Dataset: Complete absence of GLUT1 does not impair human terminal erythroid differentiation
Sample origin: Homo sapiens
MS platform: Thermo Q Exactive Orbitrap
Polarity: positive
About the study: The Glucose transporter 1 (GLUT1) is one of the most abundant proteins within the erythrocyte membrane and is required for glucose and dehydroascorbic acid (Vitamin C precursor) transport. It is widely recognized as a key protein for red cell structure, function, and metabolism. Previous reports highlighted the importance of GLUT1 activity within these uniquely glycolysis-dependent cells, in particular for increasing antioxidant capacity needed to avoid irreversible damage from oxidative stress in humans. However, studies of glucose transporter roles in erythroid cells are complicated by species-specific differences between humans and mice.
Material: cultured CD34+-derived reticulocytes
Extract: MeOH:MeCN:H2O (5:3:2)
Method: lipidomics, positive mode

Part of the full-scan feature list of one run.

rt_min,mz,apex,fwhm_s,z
3.85,284.9722,1.3e5,77,-
3.85,170.1539,1.2e5,91,-
3.85,299.1640,9.4e4,82,-
3.85,195.1379,6.3e4,108,-
3.85,300.9461,6.2e4,70,-
3.85,274.1647,4.5e4,94,-
3.85,136.9401,3.7e4,41,-
3.85,191.1429,2.2e4,25,-
3.87,492.4046,1.0e5,80,-
3.87,184.1696,9.6e4,84,-
3.87,334.1858,8.5e4,78,-
3.87,135.0836,6.2e4,85,-
3.87,131.1625,5.5e4,91,-
3.87,202.9692,5.2e4,39,-
3.87,448.9783,4.3e4,80,-
3.87,341.1958,4.1e4,90,-
3.87,186.9955,4.1e4,50,-
3.87,297.1695,4.0e4,98,-
3.87,464.9524,3.2e4,52,-
3.87,366.9754,3.1e4,27,-
3.87,288.2532,2.9e4,89,-
3.87,479.2841,2.9e4,18,-
3.87,277.1798,2.6e4,60,-
3.87,239.2005,2.5e4,30,-
3.87,293.2107,2.5e4,39,-
3.87,267.2317,2.3e4,10,-
3.87,254.1749,2.3e4,35,-
3.87,159.0416,2.2e4,10,-
3.87,329.0049,2.1e4,12,-
3.87,282.2790,2.0e4,10,-
3.87,132.1431,2.0e4,10,-
3.90,139.0753,6.7e4,90,-
3.90,141.0909,5.2e4,85,-
3.90,449.2726,4.9e4,77,-
3.90,192.0735,4.8e4,109,-
3.90,309.1695,3.0e4,73,-
3.90,241.1070,2.4e4,27,-
3.90,329.1590,2.3e4,8,-
3.90,229.1070,2.3e4,18,-
3.92,438.2751,6.8e4,80,-
3.92,193.1223,6.3e4,89,-
3.92,261.1484,3.4e4,95,-
3.92,219.1381,3.4e4,82,-
3.92,215.1642,2.8e4,74,-
3.92,287.1486,2.6e4,10,-
3.92,498.2487,2.3e4,16,-
3.92,358.2199,2.2e4,17,-
3.92,502.3731,2.0e4,13,-
3.92,252.1593,2.0e4,16,-
3.94,660.3525,8.0e4,81,-
3.94,526.2805,3.8e4,74,-
3.94,530.9816,3.4e4,51,-
3.94,218.9432,2.8e4,35,-
3.94,433.0045,2.8e4,37,-
3.94,321.2057,2.4e4,12,-
3.94,208.1333,2.3e4,17,-
3.94,236.1644,2.3e4,26,-
3.94,355.2114,2.0e4,9,-
3.96,362.2169,3.7e4,87,-
3.96,225.1125,3.2e4,76,-
3.96,149.0961,3.0e4,82,-
3.96,508.2905,2.2e4,14,-
3.98,241.1433,4.3e4,84,-
3.98,575.3194,3.8e4,80,-
3.98,394.2433,3.4e4,30,-
3.98,221.1536,3.0e4,94,-
3.98,454.2356,2.4e4,26,-
3.98,311.2215,2.2e4,20,-
3.98,181.1586,2.0e4,12,-
4.01,284.1856,4.4e4,77,-
4.01,187.0964,3.3e4,94,-
4.01,387.1802,3.3e4,72,-
4.01,301.1647,3.2e4,78,-
4.01,502.2350,2.8e4,29,-
4.01,762.4568,2.4e4,39,-
4.01,193.1587,2.1e4,18,-
4.03,283.1539,4.4e4,89,-
4.03,357.1907,2.7e4,57,-
4.03,260.1485,2.5e4,29,-
4.05,415.2109,3.9e4,90,-
4.05,243.1232,3.2e4,77,-
4.05,173.0810,2.1e4,17,-
4.07,412.1880,8.3e4,54,-
4.07,173.0961,8.2e4,81,-
4.07,155.1066,5.9e4,93,-
4.07,490.3163,5.2e4,80,-
4.07,198.1852,4.6e4,78,-
4.07,175.1117,4.2e4,85,-
4.07,186.9932,4.1e4,67,-
4.07,339.1800,3.4e4,81,-
4.07,281.2474,3.3e4,106,-
4.07,414.1851,3.3e4,43,-
4.07,257.1386,3.3e4,89,-
4.07,410.3257,3.3e4,65,-
4.07,473.2889,3.1e4,102,-
4.07,242.1385,3.1e4,73,-
4.07,734.3891,3.1e4,73,-
4.07,285.2058,3.0e4,24,-
4.07,313.1640,3.0e4,78,-
4.07,309.2059,2.6e4,68,-
4.07,679.3663,2.5e4,22,-
4.07,147.1167,2.4e4,22,-
4.07,283.1750,2.3e4,39,-
4.07,178.1226,2.3e4,20,-
4.07,139.0389,2.2e4,16,-
4.07,212.1644,2.2e4,16,-
4.09,461.2893,1.5e5,89,-
4.09,341.1746,9.5e4,77,-
4.09,181.1222,6.5e4,98,-
4.09,357.2786,6.3e4,78,-
4.09,136.1121,5.6e4,89,-
4.09,205.0036,5.5e4,81,-
4.09,325.2008,4.6e4,84,-
4.09,199.1692,3.8e4,99,-
4.09,450.2484,3.6e4,69,-
4.09,272.1491,2.9e4,57,-
4.09,180.1382,2.9e4,47,-
4.09,448.2538,2.7e4,31,-
4.09,140.1069,2.5e4,25,-
4.09,343.2953,2.5e4,26,-
4.09,332.2064,2.4e4,22,-
4.09,425.3625,2.3e4,39,-
4.09,364.1964,2.3e4,22,-
4.11,360.2082,7.5e4,91,-
4.11,252.1674,6.4e4,84,-
4.11,201.1121,4.4e4,80,-
4.11,213.1121,4.0e4,97,-
4.11,142.1420,3.6e4,87,-
4.11,531.2723,3.0e4,84,-
4.11,234.1334,2.7e4,52,-
4.11,213.1594,2.3e4,10,-
4.11,512.4150,2.3e4,31,-
4.11,353.1956,2.0e4,10,-
4.14,165.0910,4.9e4,89,-
4.14,153.0546,2.6e4,42,-
4.14,467.2430,2.5e4,59,-
4.16,493.2583,3.6e4,85,-
4.16,233.1536,3.0e4,50,-
4.16,219.1743,2.6e4,73,-
4.16,288.1804,2.4e4,17,-
4.16,235.2056,2.4e4,17,-
4.16,283.1168,2.4e4,34,-
4.18,204.0197,1.2e5,76,-
4.18,189.0909,3.0e4,70,-
4.18,721.4133,2.4e4,13,-
4.20,420.2459,1.0e5,85,-
4.20,574.3161,8.7e4,78,-
4.20,161.0960,8.3e4,85,-
4.20,281.1746,3.6e4,99,-
4.20,464.3731,3.0e4,77,-
4.20,225.1849,3.0e4,39,-
4.20,287.1487,2.6e4,12,-
4.20,263.2368,2.5e4,51,-
4.20,329.1589,2.4e4,23,-
4.22,437.2376,7.2e4,77,-
4.22,267.1590,6.4e4,84,-
4.22,215.1279,5.0e4,86,-
4.22,149.0597,4.8e4,102,-
4.22,413.2317,4.5e4,80,-
4.22,462.2930,4.3e4,85,-
4.22,223.0966,4.1e4,97,-
4.22,248.0346,4.1e4,72,-
4.22,277.1433,3.6e4,91,-
4.22,702.3994,3.6e4,89,-
4.22,157.0859,3.5e4,94,-
4.22,661.3573,3.5e4,78,-
4.22,197.1537,3.4e4,99,-
4.22,167.0703,3.3e4,87,-
4.22,193.0859,3.0e4,53,-
4.22,249.1485,2.8e4,72,-
4.22,205.1223,2.8e4,82,-
4.22,439.1880,2.7e4,90,-
4.22,216.1230,2.6e4,38,-
4.22,283.1902,2.6e4,74,-
4.22,211.1691,2.5e4,18,-
4.22,383.2210,2.5e4,31,-
4.22,165.1274,2.4e4,52,-
4.22,241.2218,2.4e4,30,-
4.22,157.1222,2.1e4,9,-
4.22,460.2894,2.0e4,13,-
4.22,183.1127,1.9e4,13,-
4.24,396.2283,1.5e5,80,-
4.24,239.1059,1.4e5,20,-
4.24,394.1795,7.6e4,78,-
4.24,430.2587,6.4e4,82,-
4.24,274.2739,5.8e4,91,-
4.24,229.1434,5.5e4,90,-
4.24,239.1276,5.1e4,95,-
4.24,401.2317,3.4e4,74,-
4.24,227.0832,3.4e4,78,-
4.24,643.3459,3.4e4,85,-
4.24,278.1597,3.1e4,65,-
4.24,235.1327,3.1e4,73,-
4.24,267.1715,3.1e4,98,-
4.24,230.1392,3.1e4,93,-
4.24,285.2423,2.7e4,93,-
4.24,394.2487,2.3e4,27,-
4.24,240.1228,2.3e4,20,-
4.24,176.9830,2.2e4,8,-
4.24,132.1434,2.1e4,22,-
